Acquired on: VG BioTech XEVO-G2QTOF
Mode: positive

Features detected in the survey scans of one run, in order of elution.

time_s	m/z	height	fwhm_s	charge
753	351.182	1.7e2	5	-
753	187.121	1.3e2	6	-
753	89.505	1.2e2	5	-
755	198.150	2.7e2	8	-
755	242.283	1.9e2	10	-
755	565.138	1.3e2	17	-
755	765.514	1.3e2	4	-
755	429.000	2.9e2	5	-
755	409.168	1.4e2	6	-
755	525.228	1.4e2	15	-
755	182.185	1.2e2	11	-
756	226.179	4.0e2	8	-
756	171.150	3.8e2	10	-
756	182.191	2.5e2	4	-
756	140.106	1.9e2	15	-
756	212.128	1.6e2	11	-
756	347.189	1.5e2	5	-
756	103.954	1.5e2	2	-
756	331.151	1.4e2	2	-
756	236.145	3.2e2	6	-
756	429.237	1.8e2	2	-
756	363.163	1.3e2	7	-
756	335.187	1.3e2	13	-
757	254.155	4.7e2	7	-
758	202.181	3.3e2	9	-
758	353.206	2.4e2	16	-
758	191.958	2.1e2	4	-
758	431.003	1.3e2	10	-
758	279.096	1.3e2	12	-
758	367.187	2.9e2	4	-
758	273.108	2.2e2	6	-
759	202.176	2.2e2	6	-
759	381.168	1.9e2	13	-
759	409.179	1.5e2	8	-
759	187.129	1.4e2	8	-
759	633.439	1.2e2	7	-
759	351.186	2.4e2	9	-
759	235.178	1.4e2	6	-
759	337.209	1.2e2	7	-
761	111.091	1.8e2	7	-
762	234.962	4.5e2	9	-
762	240.166	1.7e2	7	-
762	189.960	1.3e2	6	-
763	236.963	4.3e2	12	-
763	89.505	1.5e2	2	-
764	381.162	2.3e2	3	-
765	102.072	1.5e2	2	-
765	112.085	3.4e2	3	-
765	429.239	1.4e2	7	-
769	89.506	3.6e2	5	-
769	113.101	3.5e2	5	-
769	176.950	3.1e2	8	-
769	91.007	3.0e2	5	-
770	115.964	4.1e2	5	-
770	291.979	1.4e2	3	-
770	354.941	1.3e2	3	-
770	179.991	2.3e2	3	-
770	181.985	2.3e2	6	-
771	153.958	2.8e2	7	-
771	183.966	2.0e2	5	-
771	180.005	1.8e2	6	-
771	117.957	1.4e2	4	-
771	236.952	2.6e2	3	-
771	242.983	1.9e2	3	-
771	171.992	1.6e2	4	-
772	149.987	4.6e2	5	-
772	137.965	4.0e2	4	-
772	256.922	2.5e2	3	-
772	108.021	1.2e2	3	-
772	143.040	4.7e2	3	-
772	154.965	4.6e2	7	-
772	224.986	2.1e2	3	-
772	282.913	2.1e2	4	-
772	108.961	2.0e2	5	-
772	140.951	1.8e2	5	-
772	125.962	1.7e2	7	-
773	193.005	2.1e2	3	-
773	166.983	1.7e2	3	-
773	341.900	1.4e2	3	-
773	168.998	1.3e2	4	-
773	142.120	1.2e2	3	-
774	285.915	1.7e2	2	-
774	176.955	2.9e2	2	-
774	124.958	1.5e2	2	-
774	171.035	1.3e2	3	-
774	356.842	2.5e2	2	-
774	196.996	1.3e2	5	-
774	156.993	2.4e2	1	-
775	258.911	4.0e2	1	-
775	171.993	1.7e2	2	-
775	249.910	4.1e2	2	-
775	229.932	2.6e2	2	-
775	161.981	1.9e2	2	-
775	147.930	1.8e2	2	-
775	341.803	1.7e2	3	-
775	243.882	1.3e2	3	-
775	341.808	3.6e2	4	-
775	124.954	2.7e2	3	-
775	188.958	2.4e2	2	-
775	111.525	2.1e2	8	-
